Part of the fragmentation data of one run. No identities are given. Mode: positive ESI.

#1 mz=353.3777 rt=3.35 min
**TOP, 70-100%** 56.9780
**HIGH, 30-70%** 71.0190, 97.1100, 98.9710, 99.9971, 110.9260, 121.0790, 145.1500
**MID, 10-30%** 55.0580, 80.9770, 85.0860, 94.9030, 100.9570, 123.1281, 125.0110, 153.0411, 227.2260, 250.9880

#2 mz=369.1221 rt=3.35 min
**TOP, 70-100%** 111.0910, 128.9971, 285.9651
**HIGH, 30-70%** 72.9171, 91.0060, 101.0431, 112.0200, 146.9520, 285.0220, 356.0150
**MID, 10-30%** 57.0090, 71.0450, 73.9741, 92.0330, 102.0461, 130.0690, 147.9041, 300.0160

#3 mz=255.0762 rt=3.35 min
**TOP, 70-100%** 56.9910
**HIGH, 30-70%** 54.9650, 68.9621, 71.0020, 83.0361, 85.0490, 99.1121, 109.1080, 114.0100, 123.0750, 137.1031, 237.2230
**MID, 10-30%** 81.0020, 111.0040, 135.1100, 141.9550, 161.0481, 219.0280

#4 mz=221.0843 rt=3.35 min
**TOP, 70-100%** 148.9931
**MID, 10-30%** 72.9500
**LOW, 0-10%** 75.0510, 90.9591, 92.9721, 120.9960, 135.1380, 177.0040, 208.8991

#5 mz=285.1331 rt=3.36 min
**TOP, 70-100%** 99.0700, 143.0210, 159.9871
**HIGH, 30-70%** 54.9320, 56.9521, 62.8840, 71.0061, 85.0420, 88.0581, 142.0910, 144.0660, 160.9700, 216.0490, 222.9290, 267.2110, 268.9070
**MID, 10-30%** 117.0871, 137.1091

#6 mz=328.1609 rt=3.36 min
**TOP, 70-100%** 221.0340, 239.0361
**HIGH, 30-70%** 98.9900, 225.0251
**MID, 10-30%** 226.8551
**LOW, 0-10%** 56.9091, 66.8800, 72.9600, 83.0680, 91.0190, 136.9970, 154.0320, 175.0170, 198.0010, 214.8970, 232.9040, 234.0660, 252.1750

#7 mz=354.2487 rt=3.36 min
**TOP, 70-100%** 59.0331, 87.0190
**HIGH, 30-70%** 56.9111, 103.0440
**MID, 10-30%** 85.1060, 85.9360, 88.0550, 94.9111, 99.0240, 110.9980, 115.0230, 117.0420, 136.1381, 145.0720, 163.0010, 210.1520, 249.1940, 291.2820

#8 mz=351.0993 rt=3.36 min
**TOP, 70-100%** 101.1171
**HIGH, 30-70%** 228.0371
**MID, 10-30%** 57.0850, 315.1581, 333.2111
**LOW, 0-10%** 58.9480, 98.9401, 109.0601, 121.1181, 122.9840, 140.9930, 147.0851, 171.0680, 172.0370, 175.1301, 210.0790, 227.0331, 334.2870

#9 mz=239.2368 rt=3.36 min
**TOP, 70-100%** 91.0960, 221.0831
**HIGH, 30-70%** 56.9881, 73.0300, 89.0440, 104.9860
**MID, 10-30%** 58.9570, 68.9791, 81.0710, 95.0880, 97.1030, 109.1220, 123.1001, 132.9190, 137.0520, 163.0570, 165.0791
**LOW, 0-10%** 135.0281

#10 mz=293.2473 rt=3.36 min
**TOP, 70-100%** 101.0240
**MID, 10-30%** 56.9590, 58.9071, 122.9441, 149.0320
**LOW, 0-10%** 69.0660, 95.0490, 109.0310, 111.0860, 121.1540, 137.1700, 193.1990, 209.0731, 237.2290, 247.0460, 257.1040, 265.1280, 275.1890

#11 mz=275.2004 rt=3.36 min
**TOP, 70-100%** 135.0951, 257.1530
**HIGH, 30-70%** 66.9210, 69.0880, 70.8960, 81.0750, 85.0511, 105.1460, 109.1020, 130.9800, 133.0051, 147.1280, 187.2420, 198.9671, 201.0851, 219.0280, 233.0601, 239.0021

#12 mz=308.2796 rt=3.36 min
**TOP, 70-100%** 58.9940
**MID, 10-30%** 56.9761, 123.0270
**LOW, 0-10%** 95.0440, 117.0670, 291.1041

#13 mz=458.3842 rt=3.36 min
**TOP, 70-100%** 181.0450, 203.0660
**HIGH, 30-70%** 57.0740, 70.0920, 70.9240, 88.0231, 109.0431, 153.0051, 205.2470, 217.0140, 326.1160, 368.9670, 387.0970, 411.4840, 423.3790
**MID, 10-30%** 185.2060, 209.8901, 263.7310

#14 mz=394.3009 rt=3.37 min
**TOP, 70-100%** 282.1370
**HIGH, 30-70%** 70.9511, 85.0970, 150.8921, 174.9300, 244.2400, 247.1940, 253.0330, 288.0750, 305.1851, 370.2090
**MID, 10-30%** 83.1090, 172.0211, 211.0660, 242.0401, 314.7020, 331.1910, 358.1330

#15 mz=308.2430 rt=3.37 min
**TOP, 70-100%** 101.0480
**HIGH, 30-70%** 56.9170, 58.9230, 120.9670
**MID, 10-30%** 70.9450, 72.9660, 115.0421, 121.8611, 129.0360, 151.1331, 159.0701, 213.0660, 214.1530, 249.0450
**LOW, 0-10%** 89.0750, 247.9990, 262.2400, 291.1610

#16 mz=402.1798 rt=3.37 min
**TOP, 70-100%** 226.9881, 242.1631
**HIGH, 30-70%** 56.9030, 90.8650, 148.9600, 223.1300, 225.0380, 225.9111, 228.0320, 240.0830, 296.1530
**MID, 10-30%** 121.0360, 224.1130, 297.8660, 300.1931, 301.2480, 302.0300, 387.6520

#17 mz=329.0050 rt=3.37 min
**TOP, 70-100%** 91.0221
**HIGH, 30-70%** 98.9920, 149.0211
**MID, 10-30%** 223.1040, 241.0110, 276.9610
**LOW, 0-10%** 56.9981, 69.0910, 95.0810, 100.9660, 137.1321, 174.8971, 183.0670, 221.0071, 239.0220, 240.1250, 267.1530, 288.1071

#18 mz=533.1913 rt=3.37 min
**TOP, 70-100%** 221.1440, 238.9491, 240.1200
**HIGH, 30-70%** 72.9890, 148.9720, 166.9570, 222.1810, 224.9850, 225.9801, 239.2740, 295.1010, 299.8031
**MID, 10-30%** 90.9911, 150.0540, 168.0221, 295.9691, 299.2910, 313.9860

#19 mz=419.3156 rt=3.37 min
**TOP, 70-100%** 171.1300
**HIGH, 30-70%** 172.1840
**MID, 10-30%** 56.9611, 71.0470, 85.0390, 148.9131, 149.9701
**LOW, 0-10%** 57.9120, 72.0610, 98.9790, 127.0381, 150.8320, 203.1710, 209.1371, 226.1521, 253.1721, 339.0000, 382.3980

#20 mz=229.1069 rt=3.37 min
**TOP, 70-100%** 100.1050
**HIGH, 30-70%** 108.0691
**MID, 10-30%** 54.9000, 68.9761, 114.1171, 115.0420
**LOW, 0-10%** 73.0170, 80.0590, 83.0400, 88.0080, 93.1060, 95.0500, 97.0340, 101.0710, 104.9540, 109.0390, 142.1051, 150.9590

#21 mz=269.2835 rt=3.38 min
**TOP, 70-100%** 54.9621
**HIGH, 30-70%** 56.9571
**MID, 10-30%** 80.9710, 83.0100, 85.0440, 95.0320, 97.1281
**LOW, 0-10%** 71.0890, 107.1101, 111.1470, 121.1620, 125.0581, 135.1711, 149.0440, 181.1591, 213.0990, 223.0941, 251.1680

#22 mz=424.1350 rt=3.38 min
**TOP, 70-100%** 99.0270
**LOW, 0-10%** 88.0660, 99.8680, 115.0990, 133.0640, 141.9440, 215.1320, 248.9810, 263.8340, 268.9860, 300.9451, 338.7930, 352.0840, 380.0741, 395.9430, 405.8800, 406.8960, 407.2731

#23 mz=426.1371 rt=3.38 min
**TOP, 70-100%** 228.9120, 270.9550
**HIGH, 30-70%** 349.0400
**MID, 10-30%** 101.1351, 229.2911
**LOW, 0-10%** 58.9621, 99.1230, 99.9810, 111.1321, 127.9931, 163.9140, 231.0440, 289.0721, 309.6920, 329.9071, 354.1360, 366.3560, 408.0570

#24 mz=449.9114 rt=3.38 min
**TOP, 70-100%** 98.9860
**HIGH, 30-70%** 210.9610
**MID, 10-30%** 72.9700, 90.9901, 135.1420, 208.8070, 209.1711, 221.0561, 284.9801, 320.9841, 322.8980, 337.0291, 354.8570, 355.2321, 415.1480, 433.0091, 444.8710
**LOW, 0-10%** 330.1721

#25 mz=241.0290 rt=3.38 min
**TOP, 70-100%** 157.8970
**HIGH, 30-70%** 56.9050, 126.0480, 175.9171, 181.9760, 215.9850
**MID, 10-30%** 68.9490, 69.9090, 74.0181, 81.1110, 85.9930, 88.0240, 97.0271, 113.9461, 160.0381, 196.1280, 213.9730, 224.1861

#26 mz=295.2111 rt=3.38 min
**TOP, 70-100%** 225.0520
**MID, 10-30%** 73.0260, 91.0780, 226.9790
**LOW, 0-10%** 57.0101

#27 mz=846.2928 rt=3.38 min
**TOP, 70-100%** 295.0990
**HIGH, 30-70%** 221.0660, 239.0220, 298.9171, 823.1070
**MID, 10-30%** 90.9820, 167.0390, 197.0530, 200.7740, 224.8680, 225.1840, 226.7361, 311.1690, 395.3820, 410.0191, 414.7060, 445.8820, 611.6161

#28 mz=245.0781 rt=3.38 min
**TOP, 70-100%** 160.9601, 162.9691
**HIGH, 30-70%** 54.9451, 83.0210, 84.0131, 99.0390, 145.0310, 203.9720, 216.9130, 222.0500
**MID, 10-30%** 55.9650, 95.0081, 110.9871, 121.0801, 148.9230, 170.9930, 178.9520, 188.9500

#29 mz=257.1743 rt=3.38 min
**TOP, 70-100%** 257.1730
**HIGH, 30-70%** 56.9651, 108.0820, 142.1490
**MID, 10-30%** 54.9321, 69.0201, 71.0770, 81.0010, 83.0781, 85.0010, 109.0311, 135.9820, 159.0320, 182.9770, 199.0710, 201.1730, 229.0721, 239.0650

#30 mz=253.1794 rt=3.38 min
**TOP, 70-100%** 198.1050
**HIGH, 30-70%** 85.0350, 95.0720, 99.0140, 100.0810, 110.9580, 119.1550, 124.0250, 136.0151, 138.0021, 141.8870, 145.0741, 176.0530, 197.0060, 209.1941, 210.1760, 230.0680, 236.0000

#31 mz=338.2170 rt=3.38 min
**TOP, 70-100%** 101.0590
**MID, 10-30%** 58.9931, 111.0720, 171.0260, 256.2350, 303.3751
**LOW, 0-10%** 60.0900, 86.9420, 88.1091, 104.9950, 152.9690, 163.9700, 177.8541, 244.1550, 251.9030, 278.1701, 302.7610, 320.1090

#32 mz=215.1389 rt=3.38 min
**TOP, 70-100%** 121.0470
**HIGH, 30-70%** 100.0081
**MID, 10-30%** 54.9500, 56.9530, 73.0130, 80.9781, 83.0380, 95.0340, 96.9980, 99.1040, 109.1150, 123.1380, 127.0790, 128.0550, 131.0541, 159.0671, 180.0710, 187.1570

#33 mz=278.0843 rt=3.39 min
**TOP, 70-100%** 59.9151, 236.1751
**HIGH, 30-70%** 57.0090, 232.2541, 235.8270
**MID, 10-30%** 54.8940, 89.1231, 111.0020, 138.1400, 157.0271, 157.9390, 166.1130, 174.9881, 177.9651, 218.0660, 222.1881, 235.1350, 250.0820

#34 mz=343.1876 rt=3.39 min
**TOP, 70-100%** 163.0940
**HIGH, 30-70%** 72.9440, 91.0010, 105.0770
**MID, 10-30%** 56.9980, 74.9741, 93.0400, 219.9671, 240.1740, 325.2131, 326.8440, 327.1550
**LOW, 0-10%** 73.9241, 91.9491, 99.0291, 114.9870, 125.1040, 283.1900

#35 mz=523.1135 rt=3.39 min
**TOP, 70-100%** 108.0120
**MID, 10-30%** 360.0451, 372.7600, 402.0300, 412.1681, 434.0540, 487.4351, 490.1030, 504.9770
**LOW, 0-10%** 72.9750, 89.0220, 222.9810, 225.1010, 315.1890, 375.3200, 387.0291, 436.9651, 463.2040

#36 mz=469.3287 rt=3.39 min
**TOP, 70-100%** 86.9480, 99.9480, 453.2000
**HIGH, 30-70%** 114.0681, 174.8070, 205.2130, 210.0961, 220.9170, 269.0620, 286.1110, 329.0320, 331.8241, 336.3240, 361.9831, 398.8551, 416.9561, 452.1551
**MID, 10-30%** 211.2570

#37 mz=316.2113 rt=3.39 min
**TOP, 70-100%** 139.1640, 140.0280, 227.1760
**HIGH, 30-70%** 69.0060, 71.0080, 84.9930, 91.0470, 91.9410, 122.0731, 149.9810, 203.1750, 216.1521, 259.8870, 263.2220
**MID, 10-30%** 83.0441, 177.0221, 225.0131, 246.1090

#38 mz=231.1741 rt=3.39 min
**TOP, 70-100%** 95.0110, 105.1340, 121.1230, 133.0310, 157.0081, 175.1110, 185.1571, 213.1700
**HIGH, 30-70%** 56.9110, 80.9580, 82.9100, 97.0881, 100.9861, 109.1051, 159.0890, 171.1221, 173.0860, 202.9700

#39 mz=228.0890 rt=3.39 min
**TOP, 70-100%** 54.9350
**HIGH, 30-70%** 55.9221, 83.0701, 84.0450
**MID, 10-30%** 57.0050, 60.0261, 67.0551, 69.0850, 73.0780, 74.0540, 81.0581, 95.1180, 200.0140
**LOW, 0-10%** 69.8940, 93.0290, 104.9600, 108.0720, 210.0070

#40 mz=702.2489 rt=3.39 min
**TOP, 70-100%** 226.8830, 241.0551, 370.2960
**HIGH, 30-70%** 148.9430, 221.1120, 228.0031, 239.0700, 297.0870, 299.0871, 300.8751, 371.2450, 497.0930
**MID, 10-30%** 73.0881, 223.2080, 251.7880, 298.0120, 303.1540, 355.8900

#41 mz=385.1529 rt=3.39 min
**TOP, 70-100%** 129.0390
**HIGH, 30-70%** 111.0880, 146.9700
**MID, 10-30%** 57.0150, 72.9880, 90.9841, 100.9821, 227.2050, 227.8901, 284.8710, 355.1460
**LOW, 0-10%** 88.9891, 132.9920, 226.0241, 242.2070, 246.9351, 285.2340, 301.0851

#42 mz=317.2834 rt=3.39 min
**TOP, 70-100%** 56.9380, 299.1840
**HIGH, 30-70%** 83.0631, 85.0170, 110.8880, 121.0700, 122.9860, 133.1170, 134.9580, 201.0290, 217.9210, 219.0720, 257.2150, 261.1490, 271.2160
**MID, 10-30%** 72.0391, 216.8910, 274.8811

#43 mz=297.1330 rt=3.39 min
**TOP, 70-100%** 227.0010
**HIGH, 30-70%** 54.9961, 225.1550
**MID, 10-30%** 56.9680, 69.0250, 71.0611, 72.9760, 75.0180, 81.0360, 83.0861, 91.0120, 93.0240, 122.9930, 224.8000, 226.0670, 229.0570, 282.9351
**LOW, 0-10%** 279.0091

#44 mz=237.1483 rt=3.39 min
**TOP, 70-100%** 237.1501
**HIGH, 30-70%** 58.9601, 219.9950
**MID, 10-30%** 56.9241, 68.9930, 83.0951, 93.0720, 97.0960, 107.0890, 108.9380, 111.0670, 119.0880, 135.0891, 137.0510, 161.2051, 177.0570, 179.0920, 219.0141

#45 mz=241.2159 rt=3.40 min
**TOP, 70-100%** 56.8991, 196.9400
**HIGH, 30-70%** 54.9670, 68.9460, 71.0210, 81.0221, 83.0400, 95.0250, 100.1090, 104.9960, 111.1200, 114.0450, 159.0470, 166.8900, 223.1160
**MID, 10-30%** 108.9630, 135.0921, 195.1140

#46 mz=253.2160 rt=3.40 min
**TOP, 70-100%** 98.9430, 197.0820
**HIGH, 30-70%** 56.9940, 81.0251, 97.0691, 123.0360, 141.0621, 179.0840
**MID, 10-30%** 68.9140, 71.0080, 83.0280, 85.0541, 95.0640, 135.1200, 137.0341, 151.0320, 195.0370, 235.1410

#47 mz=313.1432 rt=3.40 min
**TOP, 70-100%** 54.9430, 91.0971, 139.0930, 148.9731, 203.0370
**HIGH, 30-70%** 55.9490, 57.0290, 71.0230, 81.0470, 92.0030, 121.0451, 225.8190, 226.1320
**MID, 10-30%** 93.0520, 96.9751, 149.8721, 150.8860, 224.9830

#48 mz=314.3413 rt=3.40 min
**TOP, 70-100%** 91.0171, 225.1550
**HIGH, 30-70%** 54.9050, 81.0760, 92.0561, 148.9321
**MID, 10-30%** 99.0831, 149.9530
**LOW, 0-10%** 56.9580, 79.0671, 153.1000

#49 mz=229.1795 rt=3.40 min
**TOP, 70-100%** 99.9790
**HIGH, 30-70%** 108.0500
**MID, 10-30%** 68.9570, 113.9870, 115.0660
**LOW, 0-10%** 55.9940, 66.9000, 73.0510, 83.0180, 88.0730, 95.0960, 100.9471, 109.0720, 151.0150

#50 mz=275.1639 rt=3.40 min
**TOP, 70-100%** 135.0360, 257.1230
**HIGH, 30-70%** 95.0340, 105.0490, 107.0051, 121.1120, 125.1130, 137.1820, 145.0941, 148.8771, 163.0810, 172.9340, 175.0761, 187.1741, 191.1400, 198.9420, 200.9051, 247.0431

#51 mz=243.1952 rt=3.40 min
**TOP, 70-100%** 113.0550
**HIGH, 30-70%** 55.0030, 57.0161, 70.9310, 81.0181, 95.0830, 97.0820, 109.1270, 123.1190, 169.1370, 173.0140
**MID, 10-30%** 85.0631, 120.9991, 145.0830, 147.0840, 197.0430, 201.0200, 225.1341

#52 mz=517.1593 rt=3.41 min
**TOP, 70-100%** 239.1250
**HIGH, 30-70%** 221.0580, 225.0160
**MID, 10-30%** 72.9960, 167.0540, 227.0080, 252.9020, 295.1020, 355.0070, 457.0170, 489.2350
**LOW, 0-10%** 254.0510, 285.0980, 313.1360, 359.0050, 427.0660, 482.3491, 495.0710

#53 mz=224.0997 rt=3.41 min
**TOP, 70-100%** 149.9541
**HIGH, 30-70%** 73.0140, 148.9190
**MID, 10-30%** 90.9710, 93.0161, 100.0721, 155.8370, 164.1670, 167.9140, 177.9050, 209.9760
**LOW, 0-10%** 75.0780, 121.1571, 139.9970, 157.1331, 192.0771, 196.0621, 212.0200

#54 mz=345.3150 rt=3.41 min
**TOP, 70-100%** 221.9780
**MID, 10-30%** 69.0140, 70.9470, 109.0160, 123.1461, 135.0400, 149.1481, 203.9010, 327.2400, 328.1400
**LOW, 0-10%** 57.0020, 92.8760, 95.0860, 99.0820, 133.0951, 147.0991, 227.0460, 309.2160

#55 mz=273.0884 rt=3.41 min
**TOP, 70-100%** 218.9690, 255.0831
**HIGH, 30-70%** 56.9530, 66.9730, 83.0200, 109.0431, 123.1400, 145.0320, 163.0630, 170.8810, 175.0201, 186.9570, 197.1140, 200.9621, 215.0120
**MID, 10-30%** 54.9591, 69.0120, 147.0180

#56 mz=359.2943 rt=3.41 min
**TOP, 70-100%** 98.9930
**HIGH, 30-70%** 100.0991
**MID, 10-30%** 270.1880
**LOW, 0-10%** 56.9090, 73.0110, 176.9900, 226.1120, 237.9861, 341.1510

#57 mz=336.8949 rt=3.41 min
**TOP, 70-100%** 308.9010
**HIGH, 30-70%** 59.0371, 122.9640, 290.7700
**MID, 10-30%** 97.1210, 121.0891, 130.1740, 151.1360, 210.2440, 249.1270, 260.3170, 263.0660, 275.0540, 277.1251, 281.2620, 292.2341, 292.9480, 319.3170

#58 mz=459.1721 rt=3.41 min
**TOP, 70-100%** 225.1300, 226.0150, 239.0150, 239.9070, 300.1151
**HIGH, 30-70%** 149.0460, 150.0390, 166.9670, 221.0960, 296.1950, 298.8550
**MID, 10-30%** 72.9400, 91.0720, 168.0671, 222.1020, 294.9651, 299.2370, 301.0441

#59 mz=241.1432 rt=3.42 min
**TOP, 70-100%** 56.9450
**HIGH, 30-70%** 54.9220, 69.0270, 71.0200, 83.1081, 95.0430, 97.1050, 113.9821, 121.1441, 196.9611, 222.9100
**MID, 10-30%** 85.0550, 91.1020, 123.1240, 135.1641, 139.0500, 158.9490, 223.2180

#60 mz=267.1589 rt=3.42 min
**TOP, 70-100%** 249.1020
**HIGH, 30-70%** 57.0130, 69.0321, 80.9600, 83.1001, 84.9410, 95.0311, 98.9210, 109.0600, 119.0530, 123.1261, 149.0000, 151.0460
**MID, 10-30%** 54.8911, 91.0080, 121.0070, 133.0460, 137.1210

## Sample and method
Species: Homo sapiens
Instrument: Orbitrap Eclipse
Study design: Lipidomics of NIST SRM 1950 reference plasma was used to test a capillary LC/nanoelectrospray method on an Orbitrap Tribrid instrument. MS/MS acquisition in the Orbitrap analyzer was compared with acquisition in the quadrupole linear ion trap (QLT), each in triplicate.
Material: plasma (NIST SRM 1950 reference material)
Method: MS/MS in quadrupole linear ion trap
Project: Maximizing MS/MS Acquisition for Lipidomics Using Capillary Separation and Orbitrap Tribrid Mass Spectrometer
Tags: lipidomics, nanoLC, tribrid instrument
MassIVE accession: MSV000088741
